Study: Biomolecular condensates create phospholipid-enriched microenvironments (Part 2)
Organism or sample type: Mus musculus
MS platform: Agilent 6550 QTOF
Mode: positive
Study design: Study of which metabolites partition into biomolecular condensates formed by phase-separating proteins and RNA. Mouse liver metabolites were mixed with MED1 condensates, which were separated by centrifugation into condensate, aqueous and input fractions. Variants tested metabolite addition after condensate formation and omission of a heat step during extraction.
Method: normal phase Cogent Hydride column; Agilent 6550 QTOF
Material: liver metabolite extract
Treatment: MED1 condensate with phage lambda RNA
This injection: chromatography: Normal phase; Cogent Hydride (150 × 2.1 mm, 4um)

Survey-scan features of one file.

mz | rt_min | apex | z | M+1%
318.3 | 9.94 | 2.2e4 | - | -
176.1 | 9.96 | 2.7e4 | - | -
340.1 | 10.12 | 2.5e4 | - | -
176.1 | 10.14 | 2.2e4 | - | -
131.1 | 10.15 | 3.2e4 | - | -
345.1 | 10.15 | 3.0e4 | - | -
504.3 | 10.15 | 2.0e4 | - | -
224.1 | 10.17 | 2.2e4 | - | -
306.1 | 10.20 | 3.2e4 | - | -
262.2 | 10.22 | 2.8e4 | - | -
351.2 | 10.27 | 3.1e4 | - | -
173.1 | 10.27 | 2.9e4 | - | -
84.0 | 10.47 | 3.2e4 | - | -
173.1 | 10.58 | 2.9e4 | - | -
351.2 | 10.60 | 3.3e4 | - | -
249.1 | 10.63 | 2.9e4 | - | -
125.1 | 11.21 | 2.7e4 | - | -
426.0 | 11.28 | 2.9e4 | - | -
191.1 | 11.29 | 3.2e4 | - | -
173.1 | 11.35 | 2.8e4 | - | -
269.2 | 11.38 | 2.4e4 | - | -
265.0 | 11.43 | 2.8e4 | - | -
238.2 | 11.48 | 1.9e4 | - | -
224.1 | 11.51 | 2.9e4 | - | -
366.2 | 11.53 | 3.0e4 | - | -
166.1 | 11.54 | 2.4e4 | - | -
252.2 | 11.54 | 1.9e4 | - | -
254.2 | 11.56 | 2.5e4 | - | -
196.1 | 11.58 | 3.4e4 | - | -
202.1 | 11.58 | 2.6e4 | - | -
232.1 | 11.58 | 2.5e4 | - | -
224.2 | 11.58 | 2.0e4 | - | -
153.1 | 11.58 | 1.8e4 | - | -
169.1 | 11.59 | 2.1e4 | - | -
210.2 | 11.61 | 2.6e4 | - | -
198.2 | 11.76 | 3.1e4 | - | -
739.2 | 11.78 | 2.3e4 | - | -
681.2 | 11.79 | 1.8e4 | - | -
155.2 | 11.79 | 1.7e4 | - | -
202.2 | 11.84 | 2.0e4 | - | -
274.2 | 11.86 | 1.9e4 | - | -
317.1 | 11.87 | 1.8e4 | - | -
905.1 | 11.87 | 1.4e4 | - | -
614.4 | 11.89 | 1.3e4 | - | -
168.1 | 11.91 | 2.7e4 | - | -
309.0 | 11.94 | 2.9e4 | - | -
129.1 | 11.94 | 1.2e4 | - | -
371.3 | 11.94 | 1.2e4 | - | -
204.1 | 11.96 | 1.5e4 | - | -
609.1 | 11.96 | 1.3e4 | - | -
915.2 | 11.97 | 2.6e4 | - | -
473.3 | 11.97 | 2.3e4 | - | -
297.1 | 11.97 | 1.4e4 | - | -
247.1 | 11.97 | 1.3e4 | - | -
921.2 | 11.99 | 3.2e4 | - | -
132.1 | 12.04 | 1.8e4 | - | -
304.2 | 12.30 | 3.4e4 | - | -
901.2 | 12.42 | 2.6e4 | - | -
366.2 | 12.42 | 1.8e4 | - | -
60.0 | 12.44 | 1.9e4 | - | -
148.1 | 12.54 | 1.5e4 | - | -
785.2 | 12.55 | 1.5e4 | - | -
102.1 | 12.57 | 3.3e4 | - | -
235.1 | 12.57 | 2.1e4 | - | -
159.1 | 12.59 | 3.2e4 | - | -
695.4 | 12.59 | 2.5e4 | - | -
222.1 | 12.59 | 1.8e4 | - | -
744.1 | 12.63 | 1.5e4 | - | -
915.2 | 12.85 | 1.9e4 | - | -
321.1 | 12.93 | 2.2e4 | - | -
901.2 | 13.15 | 2.8e4 | - | -
159.1 | 13.35 | 1.8e4 | - | -
332.2 | 13.36 | 2.6e4 | - | -
329.1 | 13.58 | 2.6e4 | - | -
276.1 | 13.63 | 2.5e4 | - | -
288.1 | 13.73 | 3.4e4 | - | -
372.1 | 13.78 | 2.1e4 | - | -
233.1 | 14.17 | 2.7e4 | - | -
372.1 | 14.32 | 2.7e4 | - | -
141.1 | 14.72 | 2.7e4 | - | -
372.1 | 14.82 | 2.5e4 | - | -
174.1 | 15.81 | 3.2e4 | - | -
236.1 | 18.84 | 1.2e4 | - | -
368.1 | 18.87 | 1.4e4 | - | -
629.2 | 19.04 | 2.0e4 | - | -
368.1 | 19.07 | 1.5e4 | - | -
651.1 | 19.17 | 1.4e4 | - | -
64.0 | 19.19 | 2.8e4 | - | -
105.0 | 19.22 | 2.7e4 | - | -
318.1 | 19.25 | 1.9e4 | - | -
331.1 | 19.27 | 3.0e4 | - | -
359.0 | 19.29 | 2.0e4 | - | -
393.1 | 19.33 | 1.2e4 | - | -
206.1 | 19.66 | 1.4e4 | - | -
249.1 | 19.96 | 1.3e4 | - | -
222.1 | 20.06 | 1.4e4 | - | -
189.1 | 20.71 | 1.6e4 | - | -
371.1 | 20.96 | 2.2e4 | - | -
321.1 | 21.88 | 2.8e4 | - | -
317.1 | 21.91 | 3.0e4 | - | -
317.1 | 22.01 | 2.7e4 | - | -
129.1 | 22.20 | 1.2e4 | - | -
616.9 | 22.33 | 9.2e3 | - | -
296.0 | 22.39 | 1.7e4 | - | -
317.1 | 22.43 | 1.8e4 | - | -
296.1 | 22.49 | 1.7e4 | - | -
249.1 | 22.73 | 1.8e4 | - | -
279.0 | 22.79 | 9.5e3 | - | -
362.9 | 22.79 | 7.7e3 | - | -
616.9 | 22.81 | 1.1e4 | - | -
310.1 | 22.82 | 8.7e3 | - | -
333.0 | 22.86 | 1.1e4 | - | -
518.9 | 22.89 | 1.3e4 | - | -
310.1 | 22.89 | 7.4e3 | - | -
721.9 | 22.89 | 6.2e3 | - | -
354.0 | 22.94 | 5.0e3 | - | -
264.0 | 22.97 | 4.8e3 | - | -
117.1 | 22.99 | 5.3e3 | - | -
720.9 | 22.99 | 4.8e3 | - | -
279.0 | 23.01 | 1.2e4 | - | -
121.1 | 23.01 | 7.6e3 | - | -
617.9 | 23.02 | 1.6e4 | - | -
306.1 | 23.02 | 1.0e4 | - | -
622.9 | 23.04 | 6.2e3 | - | -
255.0 | 23.06 | 6.0e3 | - | -
461.0 | 23.06 | 5.4e3 | - | -
462.0 | 23.07 | 7.6e3 | - | -
237.0 | 23.11 | 7.0e3 | - | -
435.0 | 23.17 | 1.3e4 | - | -
317.9 | 23.19 | 1.0e4 | - | -
279.0 | 23.22 | 1.2e4 | - | -
618.9 | 23.22 | 6.8e3 | - | -
342.0 | 23.24 | 1.8e4 | - | -
392.0 | 23.24 | 1.4e4 | - | -
249.1 | 23.27 | 2.6e4 | - | -
229.0 | 23.29 | 1.2e4 | - | -
436.0 | 23.34 | 2.4e4 | - | -
512.9 | 23.34 | 2.1e4 | - | -
163.1 | 23.34 | 9.2e3 | - | -
327.0 | 23.37 | 2.1e4 | - | -
450.0 | 23.37 | 8.5e3 | - | -
418.0 | 23.39 | 1.5e4 | - | -
417.0 | 23.39 | 7.7e3 | - | -
514.9 | 23.40 | 1.4e4 | - | -
249.1 | 23.42 | 2.8e4 | - | -
339.0 | 23.45 | 9.2e3 | - | -
289.0 | 23.47 | 1.4e4 | - | -
303.0 | 23.49 | 1.2e4 | - | -
241.0 | 23.49 | 1.1e4 | - | -
275.0 | 23.50 | 8.3e3 | - | -
119.1 | 23.54 | 1.3e4 | - | -
539.9 | 23.54 | 1.0e4 | - | -
528.0 | 23.55 | 1.2e4 | - | -
461.4 | 23.64 | 9.9e3 | - | -
383.3 | 23.67 | 1.2e4 | - | -
515.9 | 23.68 | 9.8e3 | - | -
330.1 | 23.73 | 3.1e4 | - | -
249.1 | 23.73 | 2.8e4 | - | -
279.0 | 23.85 | 1.4e4 | - | -
249.1 | 23.88 | 2.8e4 | - | -
306.1 | 23.88 | 1.4e4 | - | -
330.1 | 23.93 | 3.2e4 | - | -
250.0 | 23.95 | 3.0e4 | - | -
450.0 | 23.95 | 9.0e3 | - | -
330.1 | 24.02 | 3.1e4 | - | -
321.1 | 24.05 | 3.2e4 | - | -
357.0 | 24.05 | 2.3e4 | - | -
222.1 | 24.05 | 2.0e4 | - | -
217.1 | 24.05 | 1.0e4 | - | -
383.3 | 24.05 | 1.0e4 | - | -
184.1 | 24.07 | 1.4e4 | - | -
367.2 | 24.08 | 1.7e4 | - | -
461.4 | 24.11 | 9.1e3 | - | -
262.0 | 24.15 | 1.4e4 | - | -
225.1 | 24.16 | 1.1e4 | - | -
340.0 | 24.20 | 1.7e4 | - | -
317.1 | 24.20 | 9.9e3 | - | -
215.0 | 24.21 | 1.5e4 | - | -
310.1 | 24.25 | 1.9e4 | - | -
317.1 | 24.25 | 9.9e3 | - | -
372.0 | 24.36 | 1.7e4 | - | -
217.1 | 24.40 | 8.9e3 | - | -
280.0 | 24.43 | 2.5e4 | - | -
247.1 | 24.94 | 2.6e4 | - | -
296.1 | 25.09 | 2.3e4 | - | -
331.1 | 26.13 | 1.0e4 | - | -
225.1 | 26.33 | 7.9e3 | - | -
163.1 | 26.35 | 1.2e4 | - | -
342.2 | 26.36 | 6.5e3 | - | -
149.1 | 26.40 | 6.9e3 | - | -
204.1 | 26.41 | 6.0e3 | - | -
368.0 | 26.41 | 4.8e3 | - | -
111.1 | 26.43 | 2.5e4 | - | -
173.1 | 26.43 | 7.4e3 | - | -
121.0 | 26.43 | 6.8e3 | - | -
239.1 | 26.43 | 6.3e3 | - | -
638.1 | 26.43 | 5.7e3 | - | -
337.1 | 26.45 | 1.5e4 | - | -
629.2 | 26.45 | 1.4e4 | - | -
462.1 | 26.46 | 2.0e4 | - | -
